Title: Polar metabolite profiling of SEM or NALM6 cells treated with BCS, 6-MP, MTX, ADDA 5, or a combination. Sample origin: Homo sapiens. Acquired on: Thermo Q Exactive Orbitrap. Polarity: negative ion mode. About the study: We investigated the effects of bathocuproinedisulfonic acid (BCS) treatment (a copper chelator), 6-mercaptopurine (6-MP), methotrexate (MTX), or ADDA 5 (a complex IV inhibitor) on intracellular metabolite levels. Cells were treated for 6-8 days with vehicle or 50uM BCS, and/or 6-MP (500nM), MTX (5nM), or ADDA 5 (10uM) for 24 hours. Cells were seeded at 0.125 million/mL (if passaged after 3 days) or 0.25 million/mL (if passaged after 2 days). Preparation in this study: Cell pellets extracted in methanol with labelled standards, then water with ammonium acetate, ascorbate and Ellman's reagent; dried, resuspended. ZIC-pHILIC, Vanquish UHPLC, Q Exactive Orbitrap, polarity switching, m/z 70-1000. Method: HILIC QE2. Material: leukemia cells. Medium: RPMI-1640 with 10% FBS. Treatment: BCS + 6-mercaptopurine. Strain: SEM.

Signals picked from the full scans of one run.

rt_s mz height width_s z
576 131.025 2.2e5 12 -
576 139.005 2.1e5 20 -
576 112.014 2.0e5 18 -
576 259.057 1.8e5 9 -
576 233.031 1.7e5 7 -
578 390.998 1.6e5 11 -
578 534.123 5.0e5 15 1
578 287.041 4.9e5 10 -
578 293.051 3.5e5 31 -
578 208.047 3.1e5 13 -
578 408.060 3.0e5 18 1
578 123.010 2.9e5 19 -
578 251.041 2.4e5 10 -
578 437.033 1.9e5 12 -
578 590.030 1.9e5 12 -
578 230.079 1.8e5 4 -
578 333.047 1.8e5 18 -
578 116.037 1.7e5 15 -
579 152.061 1.5e6 12 -
579 573.032 1.1e6 15 1
579 168.029 8.3e5 13 -
579 74.025 6.9e5 16 -
579 147.044 5.4e5 9 -
579 315.081 3.9e5 7 -
579 535.027 3.0e5 26 -
579 115.078 2.9e5 44 -
579 374.085 2.8e5 19 -
579 108.043 2.8e5 10 -
579 118.016 2.6e5 16 -
579 232.047 2.1e5 6 -
579 154.064 1.9e5 7 -
579 129.026 1.7e5 6 -
579 426.070 1.7e5 6 -
580 550.118 6.2e5 12 1
580 337.042 2.3e5 25 -
581 409.099 1.3e6 33 -
581 104.036 7.8e5 12 -
581 262.018 5.7e5 13 -
581 353.009 4.0e5 12 -
581 321.083 2.6e5 13 -
581 568.130 1.8e5 13 -
581 289.057 1.6e5 12 -
582 589.027 7.3e5 13 -
582 396.999 2.0e6 13 1
582 169.993 1.4e6 23 1
582 175.018 1.4e6 15 -
582 214.049 9.6e5 13 -
582 154.016 4.4e5 34 -
582 276.073 3.4e5 16 1
582 324.066 2.9e5 25 -
582 580.066 2.7e5 12 1
582 329.112 2.7e5 6 -
582 291.008 2.0e5 19 -
582 183.014 1.8e5 10 -
582 229.959 1.7e5 7 -
584 366.068 1.0e6 19 1
584 405.068 4.3e5 20 -
584 134.049 3.2e5 22 -
584 156.031 2.1e5 13 -
585 323.062 2.1e6 28 -
585 244.059 1.3e6 16 -
585 175.019 9.3e5 9 -
585 168.044 6.5e5 16 -
585 190.073 2.6e5 19 -
585 95.962 2.1e5 12 -
585 293.176 2.1e5 21 -
587 294.083 1.3e6 12 1
587 122.987 3.1e5 16 -
587 162.042 2.3e5 31 -
587 216.052 2.3e5 16 -
587 138.987 2.3e5 22 -
587 110.992 2.1e5 37 -
587 116.984 2.1e5 82 -
587 152.037 2.1e5 37 -
587 248.969 1.8e5 15 -
587 163.053 1.7e5 10 -
588 94.981 2.9e6 97 -
588 130.052 3.3e5 13 -
588 136.042 2.4e5 15 -
588 201.052 2.2e5 13 -
588 183.063 1.9e5 13 -
588 199.171 1.9e5 28 -
588 172.027 1.6e5 22 -
590 261.073 2.8e6 12 1
590 339.960 1.6e6 19 1
590 157.125 4.9e5 199 -
590 171.140 1.7e5 93 -
590 687.128 1.6e5 11 -
590 319.048 1.6e5 19 -
591 132.032 1.7e6 12 -
591 137.042 1.3e6 12 -
591 335.062 8.3e5 18 -
591 118.052 7.2e5 12 -
591 160.026 2.5e5 25 -
591 131.036 1.8e5 25 -
591 121.042 1.8e5 25 -
591 225.052 1.6e5 13 -
592 320.063 1.8e6 45 -
592 686.124 5.8e5 9 -
592 98.025 3.2e5 91 -
592 181.063 2.9e5 15 -
592 123.058 2.6e5 22 -
592 363.057 2.2e5 13 -
592 185.113 2.2e5 20 -
592 300.049 1.9e5 12 -
592 112.042 1.9e5 16 -
592 153.068 1.7e5 16 -
592 200.987 1.7e5 20 -
592 88.040 1.6e5 10 -
594 327.047 4.7e5 14 -
594 127.005 1.6e6 35 -
594 126.021 3.8e5 25 -
594 251.024 3.1e5 10 -
594 226.084 2.8e5 12 -
594 150.045 2.3e5 12 -
595 569.013 2.3e5 11 1
595 124.000 1.7e6 20 1
595 175.018 6.3e5 10 -
595 174.965 5.3e5 16 -
595 114.021 4.5e5 20 -
595 525.037 4.1e5 12 1
595 108.005 3.0e5 23 -
595 321.066 2.9e5 40 -
595 286.050 2.3e5 9 -
595 197.978 2.3e5 10 -
595 198.987 1.8e5 22 -
595 212.057 1.8e5 25 -
597 89.024 2.1e6 9 -
597 347.039 1.8e6 12 -
597 78.959 1.2e6 19 -
597 558.066 3.6e5 11 -
597 197.058 3.5e5 13 -
597 352.997 2.9e5 9 -
597 144.032 2.7e5 29 -
597 196.062 2.2e5 19 -
597 155.036 2.1e5 18 -
597 503.086 2.1e5 12 -
597 154.998 1.9e5 7 -
598 675.072 1.1e6 10 1
598 259.057 6.8e5 13 1
598 359.062 2.4e5 29 -
598 343.021 1.5e6 9 1
598 193.063 3.4e5 13 -
598 179.047 2.7e5 13 -
598 678.076 2.1e5 8 1
598 153.993 1.7e5 6 -
600 247.094 4.8e5 15 1
600 151.995 2.2e5 20 -
600 142.052 2.0e5 20 -
600 348.042 1.9e5 10 -
600 136.035 1.6e5 12 -
601 257.982 2.1e6 5 1
601 275.041 1.5e6 18 1
601 566.980 4.5e5 5 -
601 229.012 2.3e5 12 -
601 335.043 1.9e5 16 -
601 397.964 1.8e5 4 -
601 291.084 1.3e6 13 1
601 413.067 8.4e5 23 -
601 319.031 6.6e5 13 -
601 72.993 4.3e5 38 -
601 151.052 3.7e5 23 -
601 136.042 3.5e5 26 -
601 364.070 2.2e5 19 -
601 341.045 1.8e5 15 -
602 385.016 2.2e5 12 -
603 274.057 8.4e5 22 -
603 307.989 3.8e5 6 -
603 289.020 3.4e5 15 -
603 263.041 3.3e5 29 -
603 124.042 3.2e5 25 -
603 308.981 2.8e5 5 -
603 276.987 2.8e5 4 -
603 213.002 2.2e5 22 -
603 175.088 2.2e5 13 -
603 230.067 1.7e5 18 -
603 192.989 1.6e5 10 -
604 428.028 1.7e5 13 -
604 381.045 1.1e6 18 -
604 199.026 4.1e5 20 -
604 458.040 2.6e5 18 -
604 433.072 2.1e5 13 -
604 197.978 2.0e5 9 -
606 248.078 3.2e5 12 -
606 191.011 2.7e5 7 -
606 160.042 2.0e5 13 -
606 137.026 1.9e5 25 -
606 336.105 1.7e5 13 -
607 426.023 2.4e6 15 1
607 365.084 4.3e5 14 -
607 249.062 3.6e5 18 -
607 447.090 2.2e5 18 -
609 189.053 5.2e5 29 -
609 147.024 4.6e5 13 -
609 128.000 4.2e5 45 -
609 129.015 3.0e5 9 -
609 267.072 2.7e5 13 -
609 346.056 1.8e5 15 -
609 229.036 1.7e5 13 -
610 457.056 4.2e5 23 1
610 318.095 4.0e5 12 -
610 382.080 3.1e5 13 -
610 87.005 2.3e5 6 -
610 213.079 1.6e5 7 -
611 339.057 7.6e5 19 -
611 218.031 5.8e5 38 -
611 323.029 3.6e5 11 -
611 381.543 2.5e5 5 -
611 566.114 2.1e5 20 1
611 337.042 2.1e5 30 -
611 450.089 1.7e5 6 -
613 607.079 1.5e6 12 1
613 302.534 1.1e6 11 2
613 279.939 9.5e5 18 -
613 382.966 5.4e5 29 -
613 258.038 2.5e5 10 -
613 209.040 2.2e5 9 -
614 307.989 2.3e5 6 -
614 586.993 1.9e5 7 -
614 258.985 1.8e5 6 -
614 281.028 4.9e5 20 -
614 186.954 3.0e5 16 -
614 481.040 2.5e5 13 -
614 147.041 2.3e5 4 -
614 113.007 2.3e5 20 -
614 584.125 2.2e5 18 -
616 149.035 1.3e6 20 -
616 166.045 1.1e6 20 -
616 211.035 7.1e5 18 -
616 217.036 5.6e5 32 -
616 365.054 5.5e5 17 -
616 613.143 4.4e5 10 -
616 453.089 3.3e5 13 -
616 543.034 2.7e5 13 -
616 153.021 2.1e5 7 -
616 232.946 1.7e5 12 -
617 89.024 2.7e6 31 -
617 361.018 1.4e6 10 1
617 191.029 8.0e5 10 -
617 129.015 6.7e5 10 -
617 168.992 4.8e5 12 -
617 347.042 4.7e5 23 -
617 147.078 4.7e5 4 -
617 191.089 3.7e5 6 -
617 86.001 3.7e5 18 -
617 84.017 3.7e5 18 -
617 502.981 2.9e5 16 1
617 122.992 2.4e5 47 -
617 291.974 2.0e5 4 -
617 444.017 2.0e5 18 -
617 193.036 1.9e5 18 -
617 341.975 1.8e5 15 -
618 411.048 8.4e5 20 -
618 405.029 5.4e5 19 -
619 390.037 2.7e6 20 -
619 131.000 1.5e6 23 -
619 423.040 1.1e6 17 -
619 227.962 9.3e5 22 -
619 403.062 8.6e5 12 -
619 617.033 7.9e5 13 1
619 379.029 7.3e5 9 -
619 512.090 5.8e5 16 1
619 530.100 3.5e5 19 -
619 167.046 2.6e5 18 -
619 317.050 2.0e5 13 -
619 317.063 1.7e5 13 -
619 449.106 1.7e5 18 -
620 341.073 1.4e6 19 1
620 599.021 6.2e5 12 1
620 208.047 5.0e5 20 -
620 251.018 3.5e5 18 -
620 89.013 3.4e5 19 -
620 86.987 3.3e5 18 -
620 253.050 2.4e5 6 -
620 157.015 2.1e5 25 -
620 174.042 2.0e5 32 -
620 233.007 1.9e5 8 -
621 443.014 1.1e6 18 -
621 635.043 4.5e5 12 1
622 173.010 2.8e6 28 -
622 402.061 2.6e6 16 -
622 183.972 1.4e6 23 -
622 425.004 1.4e6 18 1
622 73.029 7.5e5 22 -
622 441.050 6.7e5 18 -
622 428.950 6.1e5 18 1
622 133.016 6.0e5 37 -
622 155.000 3.3e5 13 -
622 601.071 3.3e5 13 1
622 558.096 3.3e5 10 1
622 303.084 2.5e5 7 -
622 375.069 2.3e5 15 -
622 189.053 2.3e5 13 -
622 263.017 2.1e5 15 -
622 216.020 2.0e5 12 -
622 755.080 2.0e5 7 -
622 118.024 1.9e5 22 -
622 383.066 1.9e5 4 -
622 423.079 1.9e5 14 -
622 576.107 1.8e5 10 -
623 421.073 5.9e5 16 1
623 217.017 5.7e5 20 -
623 147.079 5.4e5 12 -
623 343.029 5.0e5 19 1
623 191.092 4.0e5 10 -
623 520.991 3.6e5 16 1
623 299.039 2.8e5 16 -
623 258.062 2.0e5 16 -
623 95.980 2.0e5 20 -
623 147.042 2.0e5 9 -
623 191.037 1.9e5 13 -
623 412.051 1.7e5 13 -
623 327.047 1.7e5 7 -
625 361.039 3.7e5 19 -
625 174.014 2.8e5 16 -
625 461.024 2.0e5 20 -
625 94.030 1.7e5 15 -
626 427.959 9.5e5 21 -
626 504.009 2.9e5 10 -
626 294.083 1.8e6 27 -
626 366.068 1.4e6 28 -
626 129.016 6.4e5 9 -
626 152.982 6.3e5 29 -
626 191.031 5.0e5 10 -
626 465.089 4.6e5 26 -
626 216.052 3.5e5 21 -
626 234.062 2.1e5 27 -
626 382.064 1.9e5 9 -
626 152.037 1.9e5 21 -
626 172.063 1.6e5 13 -
628 421.024 3.7e5 14 -
628 422.989 3.2e5 9 1
628 289.068 2.9e5 8 -
628 633.027 2.0e5 9 1
629 417.053 7.6e5 11 -
629 615.017 2.6e5 8 1
629 368.009 4.6e5 11 1
629 140.037 4.0e5 18 -
629 204.052 2.1e5 15 -
629 176.058 2.0e5 34 -
629 367.071 1.9e5 26 -
629 295.087 1.9e5 15 -
630 424.042 2.3e6 14 -
630 399.042 9.4e5 11 1
630 184.026 9.1e5 16 -
630 440.998 7.9e5 12 -
630 166.016 4.4e5 15 -
630 122.026 1.9e5 41 -
632 406.032 2.3e6 13 -
632 170.047 4.8e5 18 -
632 233.012 4.8e5 11 -
632 119.000 4.6e5 22 -
632 189.022 4.1e5 16 -
632 520.004 2.9e5 10 1
632 112.990 2.8e5 38 -
632 456.993 2.6e5 11 -
632 205.000 2.0e5 52 -
632 107.025 1.7e5 9 -
633 437.019 1.4e6 11 1
633 72.993 5.2e5 9 -
633 574.091 3.8e5 14 1
633 260.041 2.6e5 13 -
633 325.078 2.5e5 13 -
633 409.033 2.3e5 4 -
633 169.015 1.9e5 40 -
633 75.026 1.7e5 6 -
635 228.997 9.7e5 17 -
635 382.063 7.6e5 3 -
635 438.983 4.7e5 11 -
635 190.073 4.0e5 29 -
635 338.073 3.6e5 6 -
635 163.019 2.1e5 9 -
635 232.047 1.8e5 19 -
635 118.052 1.8e5 16 -
635 602.988 1.6e5 12 -
636 201.005 8.0e5 21 -
636 453.994 4.2e5 9 1
636 154.982 4.2e5 16 -
636 596.073 2.4e5 15 -
636 229.012 2.0e5 16 -
638 459.001 3.3e5 14 1
639 261.109 1.9e5 10 -
641 351.094 2.7e5 43 -
642 323.062 7.5e5 19 -
642 259.023 6.9e5 13 -
642 407.083 1.9e5 25 -
643 333.060 8.0e5 11 1
644 302.052 2.3e6 25 1
644 155.002 2.9e5 38 -
645 395.063 2.7e5 12 -
647 335.976 4.1e5 19 -
647 382.063 3.6e5 4 -
647 135.058 2.7e5 40 -
647 175.034 1.6e5 21 -
648 361.023 1.2e6 3 1
648 257.982 9.9e5 3 1
648 367.052 7.4e5 4 1
648 385.063 3.3e5 6 -
648 292.068 2.8e5 19 1
648 360.026 2.8e5 3 -
